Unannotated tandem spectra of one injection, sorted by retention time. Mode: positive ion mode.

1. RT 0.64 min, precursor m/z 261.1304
          mz         Int.
     173.095         0.03
     187.075         0.02
     187.111         0.03
     190.989         0.08
     192.985         0.07
     199.939         0.05
     201.126         0.02
     215.107         0.03
     218.982         0.02
     219.934         0.07
     227.934         0.06
     228.015         0.02
     233.122         0.03
     237.900         0.04
     248.978         0.04
     250.977         0.07
     258.963         0.15
     261.131         1.00

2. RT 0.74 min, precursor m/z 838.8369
          mz         Int.
      90.976         0.12
     158.964         0.29
     226.951         1.00
     362.926         0.03

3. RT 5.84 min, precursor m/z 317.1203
          mz         Int.
     200.037         0.02
     211.110         0.01
     225.089         0.01
     229.182         0.03
     230.185         0.01
     243.101         0.01
     243.135         0.01
     253.121         0.01
     257.121         0.01
     271.099         0.01
     271.134         0.01
     285.084         0.01
     285.121         0.02
     289.153         0.01
     299.099         0.01
     299.139         0.01
     317.120         1.00

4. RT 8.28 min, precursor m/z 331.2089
          mz         Int.
     229.182         0.01
     331.209         1.00

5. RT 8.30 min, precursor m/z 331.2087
          mz         Int.
     229.182         0.01
     331.209         1.00

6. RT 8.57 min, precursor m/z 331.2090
          mz         Int.
     229.182         0.02
     331.209         1.00

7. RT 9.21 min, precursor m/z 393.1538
          mz         Int.
     185.095         0.10
     213.091         0.12
     227.106         0.18
     229.123         0.12
     241.122         0.11
     245.113         0.12
     255.101         0.12
     269.115         0.13
     273.108         0.14
     283.095         0.10
     287.126         0.16
     301.111         0.10
     315.124         0.11
     329.141         0.12
     333.138         0.12
     361.135         0.15
     375.141         0.14
     393.151         1.00

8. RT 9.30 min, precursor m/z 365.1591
          mz         Int.
     187.111         0.19
     199.110         0.21
     201.091         0.20
     203.106         0.24
     215.107         0.21
     217.121         0.20
     227.107         0.24
     231.098         0.22
     241.122         0.31
     245.115         0.33
     259.131         0.28
     273.109         0.20
     287.126         0.29
     305.142         0.32
     319.152         0.20
     333.141         0.21
     347.151         0.21
     365.155         1.00

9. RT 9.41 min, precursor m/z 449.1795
          mz         Int.
     135.079         0.69
     189.091         0.68
     211.111         0.76
     253.121         0.71
     255.101         0.85
     265.121         0.69
     269.117         0.82
     283.130         0.94
     293.116         1.00
     315.122         0.73
     325.107         0.68
     325.143         0.82
     329.138         0.96
     371.150         0.91
     387.176         0.72
     389.124         0.71
     417.161         0.70
     431.171         0.85

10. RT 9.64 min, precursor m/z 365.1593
          mz         Int.
     185.095         0.44
     199.111         0.47
     213.127         0.48
     227.107         0.85
     231.100         0.69
     241.122         0.72
     245.115         1.00
     255.101         0.49
     259.094         0.64
     259.132         0.88
     269.116         0.49
     273.110         0.62
     273.148         0.54
     287.126         0.80
     301.144         0.50
     305.137         0.79
     333.140         0.52
     347.150         0.46

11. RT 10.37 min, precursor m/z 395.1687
          mz         Int.
     119.085         0.16
     159.080         0.16
     203.106         0.18
     215.107         0.27
     229.123         0.19
     231.102         0.19
     243.101         0.29
     243.138         0.17
     253.121         0.18
     257.116         0.27
     261.110         0.23
     271.131         0.24
     275.128         0.21
     285.113         0.24
     299.124         0.24
     303.128         0.21
     317.139         0.19
     395.168         1.00

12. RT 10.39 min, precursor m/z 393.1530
          mz         Int.
     213.089         0.12
     227.106         0.15
     241.085         0.12
     241.121         0.12
     243.136         0.09
     255.102         0.12
     255.136         0.09
     269.117         0.13
     273.111         0.15
     283.092         0.12
     283.130         0.11
     287.127         0.10
     297.146         0.11
     315.121         0.14
     333.135         0.10
     347.148         0.10
     361.128         0.13
     393.149         1.00

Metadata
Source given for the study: environmental samples
MS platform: Q Exactive
Preparation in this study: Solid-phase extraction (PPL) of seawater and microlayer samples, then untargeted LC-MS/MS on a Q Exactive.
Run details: setting: seaspray mesocosm; material: dissolved organic matter; extract: solid-phase extraction (PPL)
Dataset: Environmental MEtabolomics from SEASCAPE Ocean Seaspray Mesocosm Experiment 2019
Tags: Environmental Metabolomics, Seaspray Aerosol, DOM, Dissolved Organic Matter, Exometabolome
